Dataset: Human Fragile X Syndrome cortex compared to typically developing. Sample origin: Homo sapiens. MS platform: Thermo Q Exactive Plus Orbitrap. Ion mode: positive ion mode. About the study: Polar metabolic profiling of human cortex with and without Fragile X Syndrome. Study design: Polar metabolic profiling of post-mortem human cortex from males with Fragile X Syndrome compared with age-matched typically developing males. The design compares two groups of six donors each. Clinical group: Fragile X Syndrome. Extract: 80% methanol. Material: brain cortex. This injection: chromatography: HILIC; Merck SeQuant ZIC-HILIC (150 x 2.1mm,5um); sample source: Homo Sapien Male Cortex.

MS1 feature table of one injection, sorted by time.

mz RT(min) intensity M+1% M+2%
200.103 7.06 2.2e5 - -
201.087 7.06 1.8e5 - -
286.101 7.06 1.1e5 - -
358.187 7.06 9.2e4 - -
115.050 7.08 5.1e5 - -
177.087 7.08 3.9e5 - -
161.092 7.08 3.6e5 - -
199.069 7.08 3.3e5 - -
224.058 7.08 2.6e5 - -
279.031 7.08 1.8e5 - -
274.076 7.08 1.7e5 - -
162.045 7.08 1.5e5 - -
201.123 7.08 1.5e5 - -
155.043 7.08 1.2e5 - -
417.376 7.08 1.2e5 - -
92.058 7.08 1.2e5 - -
103.055 7.08 1.0e5 - -
256.263 7.08 6.5e4 - -
284.135 7.10 5.4e5 - -
118.065 7.10 3.5e5 - -
253.129 7.10 2.3e5 - -
335.112 7.10 2.0e5 - -
158.083 7.10 1.8e5 - -
156.158 7.10 8.9e4 - -
115.087 7.10 8.7e4 - -
91.030 7.10 7.5e4 - -
407.110 7.13 2.9e5 - -
224.113 7.13 2.9e5 - -
323.039 7.13 2.1e5 - -
261.090 7.13 2.1e5 - -
366.132 7.13 1.7e5 - -
241.118 7.13 1.3e5 - -
216.072 7.13 1.3e5 - -
140.070 7.13 7.7e4 - -
136.062 7.15 3.0e5 - -
371.113 7.15 2.4e5 - -
218.158 7.15 1.3e5 - -
120.089 7.15 8.7e4 - -
134.027 7.15 7.7e4 - -
95.086 7.15 7.5e4 - -
153.041 7.18 5.8e5 - -
307.064 7.18 4.1e5 - -
151.097 7.18 1.3e5 - -
322.167 7.18 9.5e4 - -
160.043 7.18 9.5e4 - -
285.139 7.18 8.8e4 - -
107.071 7.18 7.1e4 - -
103.039 7.20 2.9e5 - -
596.216 7.20 2.1e5 - -
193.095 7.20 1.0e5 - -
330.141 7.20 7.4e4 - -
156.050 7.20 6.5e4 - -
119.086 7.22 5.5e5 - -
206.048 7.22 3.6e5 - -
87.045 7.22 2.9e5 - -
285.083 7.22 2.7e5 - -
226.080 7.22 2.7e5 - -
176.128 7.22 2.1e5 - -
269.211 7.22 1.1e5 - -
178.035 7.22 7.7e4 - -
162.104 7.25 6.4e5 - -
162.126 7.25 2.8e5 - -
383.138 7.25 1.2e5 - -
249.108 7.25 1.0e5 - -
301.139 7.25 1.0e5 - -
159.100 7.25 1.0e5 - -
137.107 7.25 9.8e4 - -
193.134 7.25 8.2e4 - -
133.101 7.25 6.5e4 - -
178.008 7.25 6.4e4 - -
262.122 7.25 6.2e4 - -
100.112 7.27 6.0e5 - -
162.132 7.27 3.9e5 - -
162.098 7.27 3.7e5 - -
164.119 7.27 3.6e5 - -
162.090 7.27 3.1e5 - -
162.101 7.27 2.8e5 - -
334.186 7.27 2.8e5 - -
159.149 7.27 2.0e5 - -
197.090 7.27 1.9e5 - -
275.160 7.27 1.6e5 - -
234.067 7.27 1.0e5 - -
171.138 7.27 9.7e4 - -
245.082 7.27 7.2e4 - -
248.124 7.30 3.7e5 - -
144.102 7.30 2.9e5 - -
172.169 7.30 1.0e5 - -
384.179 7.30 9.0e4 - -
129.066 7.30 7.1e4 - -
218.059 7.32 3.9e5 - -
207.098 7.32 2.9e5 - -
156.027 7.32 1.4e5 - -
162.138 7.32 1.4e5 - -
149.026 7.32 1.3e5 - -
148.043 7.32 1.2e5 - -
229.079 7.32 1.1e5 - -
117.102 7.32 8.7e4 - -
373.321 7.32 8.5e4 - -
107.071 7.32 7.8e4 - -
161.096 7.32 6.2e4 - -
166.053 7.34 5.8e5 - -
164.092 7.34 3.8e5 - -
82.014 7.34 2.7e5 - -
188.035 7.34 1.8e5 - -
202.082 7.34 1.6e5 - -
247.165 7.34 1.3e5 - -
275.190 7.34 1.3e5 - -
112.076 7.34 1.1e5 - -
249.037 7.34 7.8e4 - -
307.140 7.34 7.4e4 - -
201.033 7.34 7.2e4 - -
215.154 7.37 5.4e5 - -
666.131 7.37 4.4e5 28 -
144.982 7.37 3.6e5 - -
276.196 7.37 2.8e5 - -
380.111 7.37 2.3e5 - -
147.022 7.37 2.2e5 - -
181.008 7.37 1.9e5 - -
247.086 7.37 1.8e5 - -
146.980 7.37 1.5e5 - -
219.027 7.37 1.4e5 - -
369.140 7.37 1.3e5 - -
289.139 7.37 1.0e5 - -
289.103 7.37 9.1e4 - -
125.107 7.37 8.5e4 - -
333.569 7.37 8.2e4 - -
246.090 7.39 1.4e5 - -
688.114 7.39 8.3e4 - -
124.025 7.39 5.7e4 - -
261.108 7.42 1.5e5 - -
180.069 7.42 9.9e4 - -
243.097 7.42 8.7e4 - -
574.094 7.42 8.1e4 - -
283.140 7.42 5.9e4 - -
265.103 7.44 3.3e5 - -
148.097 7.44 2.7e5 - -
344.090 7.44 2.3e5 - -
161.038 7.44 1.9e5 - -
127.039 7.44 9.9e4 - -
212.087 7.44 8.3e4 - -
596.023 7.44 6.5e4 - -
83.086 7.44 6.2e4 - -
130.123 7.44 5.5e4 - -
284.961 7.44 5.1e4 - -
299.171 7.46 5.1e5 15 -
256.090 7.46 1.4e5 - -
402.094 7.46 1.3e5 - -
350.210 7.46 1.3e5 - -
199.083 7.46 1.1e5 - -
293.063 7.46 1.0e5 - -
218.077 7.46 8.0e4 - -
281.030 7.46 7.6e4 - -
405.132 7.46 6.6e4 - -
334.139 7.46 6.2e4 - -
189.087 7.46 5.9e4 - -
101.108 7.46 5.9e4 - -
236.073 7.46 5.6e4 - -
173.165 7.46 5.6e4 - -
347.017 7.46 5.0e4 - -
269.039 7.49 6.0e5 - -
406.132 7.49 4.5e5 18 -
180.087 7.49 2.4e5 - -
279.101 7.49 1.6e5 - -
184.043 7.49 1.3e5 - -
265.085 7.49 1.2e5 - -
155.010 7.49 1.2e5 - -
218.102 7.49 1.1e5 - -
212.084 7.49 8.7e4 - -
169.058 7.49 7.9e4 - -
221.113 7.49 7.0e4 - -
142.159 7.49 6.3e4 - -
375.187 7.49 6.3e4 - -
164.128 7.49 6.0e4 - -
185.165 7.49 5.9e4 - -
277.199 7.49 5.8e4 - -
391.101 7.49 5.2e4 - -
360.074 7.49 5.1e4 - -
168.077 7.51 6.2e5 - -
173.021 7.51 2.4e5 - -
147.076 7.51 2.4e5 - -
127.050 7.51 1.7e5 - -
291.021 7.51 1.5e5 - -
160.060 7.51 1.2e5 - -
145.050 7.51 1.2e5 - -
271.092 7.51 1.2e5 - -
690.202 7.51 9.8e4 - -
414.190 7.51 7.3e4 - -
290.182 7.51 7.1e4 - -
285.013 7.51 6.8e4 - -
100.022 7.51 5.4e4 - -
143.082 7.51 5.3e4 - -
322.106 7.54 3.3e5 - -
162.076 7.54 1.3e5 - -
271.143 7.54 7.0e4 - -
142.123 7.54 6.6e4 - -
302.071 7.54 5.7e4 - -
330.129 7.54 4.3e4 - -
305.099 7.54 4.2e4 - -
448.149 7.56 1.4e5 - -
422.105 7.56 1.1e5 - -
212.999 7.56 8.3e4 - -
140.011 7.56 6.9e4 - -
117.066 7.56 6.7e4 - -
277.089 7.59 4.9e5 - -
204.098 7.59 3.4e5 - -
384.150 7.59 1.0e5 - -
276.051 7.59 9.6e4 - -
76.022 7.59 8.5e4 - -
220.064 7.59 6.5e4 - -
169.036 7.59 6.4e4 - -
134.118 7.59 6.1e4 - -
201.016 7.59 5.8e4 - -
122.027 7.61 5.4e5 - -
304.096 7.61 4.3e5 - -
234.108 7.61 3.3e5 - -
126.066 7.61 1.6e5 - -
257.124 7.61 1.3e5 - -
393.117 7.61 1.3e5 - -
205.058 7.61 1.2e5 - -
231.189 7.61 6.9e4 - -
297.117 7.61 5.8e4 - -
254.069 7.63 5.2e5 - -
275.135 7.63 4.9e5 - -
187.071 7.63 2.2e5 - -
221.042 7.63 2.0e5 - -
163.071 7.63 2.0e5 - -
309.042 7.63 1.7e5 - -
188.103 7.63 1.7e5 - -
237.134 7.63 1.6e5 - -
308.091 7.63 1.4e5 - -
185.053 7.63 8.5e4 - -
220.118 7.63 7.5e4 - -
215.223 7.63 6.7e4 - -
228.038 7.63 6.3e4 - -
119.086 7.66 5.7e5 - -
248.113 7.66 5.1e5 - -
270.108 7.66 4.3e5 - -
212.064 7.66 4.1e5 - -
186.087 7.66 1.9e5 - -
85.029 7.66 1.6e5 - -
229.118 7.66 1.5e5 - -
291.112 7.66 1.3e5 - -
395.133 7.66 1.2e5 - -
232.038 7.66 1.1e5 - -
192.050 7.66 8.0e4 - -
212.106 7.66 7.9e4 - -
278.093 7.66 7.7e4 - -
429.207 7.66 6.8e4 - -
218.973 7.66 6.6e4 - -
118.091 7.66 6.1e4 - -
333.213 7.66 5.9e4 - -
230.186 7.68 5.0e5 - -
263.074 7.68 4.1e5 - -
192.087 7.68 3.4e5 - -
173.056 7.68 2.6e5 - -
236.113 7.68 2.3e5 - -
101.071 7.68 2.0e5 - -
207.053 7.68 2.0e5 - -
300.165 7.68 1.6e5 - -
330.058 7.68 1.4e5 - -
231.097 7.68 1.3e5 - -
332.117 7.68 1.1e5 - -
246.082 7.68 7.7e4 - -
428.275 7.68 7.3e4 - -
145.061 7.68 7.3e4 - -
215.103 7.68 7.0e4 - -
275.117 7.68 6.9e4 - -
397.182 7.68 6.7e4 - -
350.101 7.68 6.2e4 - -
260.171 7.71 6.1e5 16 -
230.113 7.71 5.5e5 - -
190.082 7.71 4.5e5 - -
84.045 7.71 4.3e5 - -
165.076 7.71 4.0e5 - -
147.065 7.71 3.1e5 - -
346.124 7.71 2.0e5 - -
362.101 7.71 1.6e5 - -
187.108 7.71 1.1e5 - -
208.064 7.71 8.8e4 - -
150.112 7.71 8.8e4 - -
286.958 7.71 7.1e4 - -
283.101 7.71 5.6e4 - -
337.160 7.73 3.4e5 - -
174.076 7.73 3.0e5 - -
352.162 7.73 1.8e5 - -
128.071 7.73 1.6e5 - -
279.093 7.75 4.2e5 - -
306.154 7.75 2.3e5 - -
747.550 7.75 1.6e5 - -
161.092 7.75 9.5e4 - -
317.193 7.75 9.0e4 - -
205.118 7.75 8.8e4 - -
315.088 7.75 8.3e4 - -
129.055 7.78 5.7e5 - -
210.097 7.78 2.9e5 - -
83.050 7.78 2.0e5 - -
221.018 7.78 1.9e5 - -
312.117 7.78 1.8e5 - -
234.097 7.78 1.2e5 - -
159.157 7.78 6.8e4 - -
304.086 7.80 2.0e5 - -
287.060 7.80 1.8e5 - -
80.050 7.80 1.2e5 - -
196.060 7.80 1.0e5 - -
355.170 7.83 3.0e5 - -
256.081 7.83 2.3e5 - -
337.079 7.83 2.1e5 - -
97.992 7.83 1.1e5 - -
251.123 7.85 4.3e5 - -
589.198 7.85 3.9e5 - -
111.044 7.85 2.5e5 - -
121.029 7.85 2.4e5 - -
338.083 7.85 1.2e5 - -
256.095 7.87 3.1e5 - -
448.174 7.90 6.5e5 - -
258.080 7.90 5.3e5 - -
258.144 7.90 4.1e5 - -
248.095 7.90 2.3e5 - -
447.178 7.90 1.7e5 - -
118.089 7.90 1.6e5 - -
223.081 7.90 1.5e5 - -
166.063 7.92 3.7e5 - -
132.125 7.94 6.6e5 - -
283.110 7.94 5.8e5 - -
240.100 7.94 3.2e5 - -
337.089 7.97 4.1e5 - -
261.604 7.99 4.6e5 - -
106.087 7.99 2.9e5 - -
93.045 8.01 1.9e5 - -
258.064 8.04 6.6e5 - -
258.140 8.04 5.0e5 - -
269.095 8.04 4.9e5 - -
523.198 8.04 3.3e5 - -
265.122 8.09 4.6e5 - -
493.153 8.09 3.2e5 - -
210.054 8.11 2.3e5 - -
72.056 8.16 3.1e5 - -
249.155 8.20 6.2e5 - -
264.143 8.23 4.7e5 - -
285.128 8.25 3.3e5 - -
132.098 8.30 6.5e5 - -
87.079 8.30 5.0e5 - -
664.115 8.30 3.6e5 - -
315.114 8.35 3.3e5 - -
185.032 8.35 2.6e5 - -
186.106 8.35 2.5e5 - -
151.048 8.37 4.6e5 - -
152.032 8.37 3.7e5 - -
120.066 8.39 2.5e5 - -
84.081 8.39 2.3e5 - -
173.092 8.42 6.1e5 - -
130.057 8.42 5.7e5 - -
155.047 8.42 4.3e5 - -
97.076 8.42 2.3e5 - -
367.150 8.44 5.5e5 - -
171.076 8.44 5.4e5 - -
85.042 8.44 2.3e5 - -
210.196 8.44 2.0e5 - -
146.165 8.46 6.2e5 - -
147.018 8.46 2.4e5 - -
85.029 8.49 4.6e5 - -
251.069 8.49 3.4e5 - -
220.081 8.49 3.1e5 - -
112.040 8.49 2.8e5 - -
201.160 8.49 2.4e5 - -
147.092 8.49 2.0e5 - -
127.087 8.49 1.5e5 - -
100.076 8.49 1.2e5 - -
108.012 8.51 3.7e5 - -
666.131 8.51 2.8e5 - -
130.039 8.51 2.6e5 - -
130.063 8.51 2.3e5 - -
95.013 8.51 2.0e5 - -
110.027 8.51 1.8e5 - -
163.054 8.51 1.8e5 - -
147.019 8.51 1.7e5 - -
251.036 8.54 2.4e5 - -
365.105 8.54 1.9e5 - -
127.021 8.54 1.5e5 - -
130.059 8.56 3.1e5 - -
148.004 8.56 2.5e5 - -
129.102 8.56 1.7e5 - -
146.045 8.58 2.3e5 - -
235.129 8.58 1.8e5 - -
773.075 8.58 1.1e5 - -
252.072 8.58 9.9e4 - -
202.071 8.61 5.5e5 - -
163.071 8.61 4.5e5 - -
265.116 8.61 1.2e5 - -
101.060 8.61 9.6e4 - -
92.037 8.63 3.9e5 - -
170.092 8.63 3.7e5 - -
288.119 8.63 3.6e5 - -
290.080 8.63 1.3e5 - -
278.124 8.65 3.6e5 - -
311.090 8.65 1.2e5 - -
102.128 8.65 1.2e5 - -
116.107 8.65 1.1e5 - -
227.114 8.68 4.8e5 - -
400.147 8.68 3.2e5 - -
